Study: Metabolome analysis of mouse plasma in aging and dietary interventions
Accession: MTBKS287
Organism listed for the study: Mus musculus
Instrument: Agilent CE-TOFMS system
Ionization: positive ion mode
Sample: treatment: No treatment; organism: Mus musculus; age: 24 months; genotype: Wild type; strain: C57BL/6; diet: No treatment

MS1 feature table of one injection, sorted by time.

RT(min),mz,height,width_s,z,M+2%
18.14,84.077,2.2e3,34,-,-
18.15,165.015,2.7e3,89,-,-
18.16,66.455,5.8e3,7,-,-
18.16,111.995,2.3e3,4,-,-
18.17,67.418,2.4e3,4,-,-
18.18,377.330,3.0e3,9,-,-
18.19,69.056,8.3e3,1089,-,-
18.20,134.044,4.0e3,5,-,-
18.23,97.170,3.7e3,9,-,-
18.23,66.936,3.3e3,9,-,-
18.24,66.277,7.2e3,7,-,-
18.24,84.077,2.3e3,136,-,-
18.25,117.010,2.7e3,11,-,-
18.26,144.100,4.4e3,8,-,-
18.26,162.991,4.3e3,23,-,-
18.26,68.017,4.2e3,7,-,-
18.26,135.024,3.6e3,19,-,-
18.26,182.039,3.0e3,4,-,-
18.27,64.016,3.3e3,99,-,-
18.27,118.087,2.8e3,8,-,-
18.29,164.985,2.5e3,89,-,-
18.30,107.073,3.6e3,4,-,-
18.30,64.928,2.4e3,5,-,-
18.32,153.036,7.2e3,7,-,-
18.32,66.658,4.3e3,8,-,-
18.33,93.050,4.7e3,29,-,-
18.33,297.246,2.7e3,13,-,-
18.34,129.029,7.6e3,5,-,-
18.34,197.224,2.6e3,10,-,-
18.35,67.021,3.3e3,5,-,-
18.35,161.059,2.9e3,49,-,-
18.36,165.063,6.8e3,26,-,-
18.36,66.969,3.3e3,7,-,-
18.36,83.150,2.6e3,22,-,-
18.36,64.956,2.5e3,8,-,-
18.37,66.230,8.4e3,7,-,-
18.37,93.054,3.9e3,7,-,-
18.39,214.051,7.0e3,7,-,-
18.39,427.093,3.0e3,7,-,-
18.40,214.056,7.4e3,7,2,-
18.40,66.592,4.8e3,5,-,-
18.40,97.171,3.6e3,7,-,-
18.40,183.211,2.7e3,609,-,-
18.42,153.031,7.3e3,13,-,-
18.42,165.059,7.2e3,15,-,-
18.43,66.033,8.4e3,5,-,-
18.45,66.249,7.9e3,7,-,-
18.47,161.054,2.9e3,7,-,-
18.49,165.063,6.1e3,9,-,-
18.50,66.479,5.4e3,7,-,-
18.50,457.347,2.8e3,7,-,-
18.52,107.069,4.3e3,25,-,-
18.53,425.213,6.9e3,207,-,-
18.53,101.009,2.8e3,26,-,-
18.53,67.465,2.4e3,13,-,-
18.54,116.986,5.2e3,29,-,-
18.54,64.976,2.7e3,9,-,-
18.54,51.106,2.4e3,60,-,-
18.55,66.964,3.2e3,5,-,-
18.56,93.050,4.2e3,39,-,-
18.56,429.320,2.3e3,73,-,-
18.57,84.961,2.8e3,22,-,-
18.57,67.380,2.6e3,4,-,-
18.58,66.409,5.8e3,7,-,-
18.59,162.991,4.2e3,4,-,-
18.59,87.082,2.6e3,20,-,-
18.60,158.106,3.7e3,3,-,-
18.62,97.172,3.8e3,9,-,-
18.62,457.346,2.8e3,5,-,-
18.63,97.203,2.6e3,8,-,-
18.64,129.033,6.9e3,9,-,-
18.65,67.219,2.9e3,7,-,-
18.65,64.016,2.9e3,11,-,-
18.66,67.016,3.1e3,5,-,-
18.66,117.010,2.5e3,3,-,-
18.67,87.078,2.5e3,7,-,-
18.70,153.031,7.3e3,14,-,-
18.70,66.380,6.2e3,5,-,-
18.73,297.239,2.8e3,33,-,-
18.75,165.063,5.8e3,8,-,-
18.75,68.017,4.3e3,6,-,-
18.76,116.997,5.7e3,8,-,-
18.76,162.991,4.5e3,7,-,-
18.76,135.028,3.2e3,8,-,-
18.76,87.081,2.5e3,21,-,-
18.79,66.639,4.6e3,7,-,-
18.79,66.724,4.2e3,7,-,-
18.80,369.302,4.3e3,8,-,-
18.80,162.996,3.7e3,4,-,-
18.80,64.016,2.8e3,17,-,-
18.80,64.877,2.2e3,7,-,-
18.82,66.230,8.5e3,6,-,-
18.82,68.023,4.0e3,22,-,-
18.84,97.170,3.8e3,6,-,-
18.84,377.330,3.1e3,68,-,-
18.84,67.531,2.2e3,6,-,-
18.86,66.974,3.2e3,6,-,-
18.86,64.020,2.7e3,9,-,-
18.88,204.032,3.1e3,8,-,-
18.89,457.354,2.8e3,17,-,-
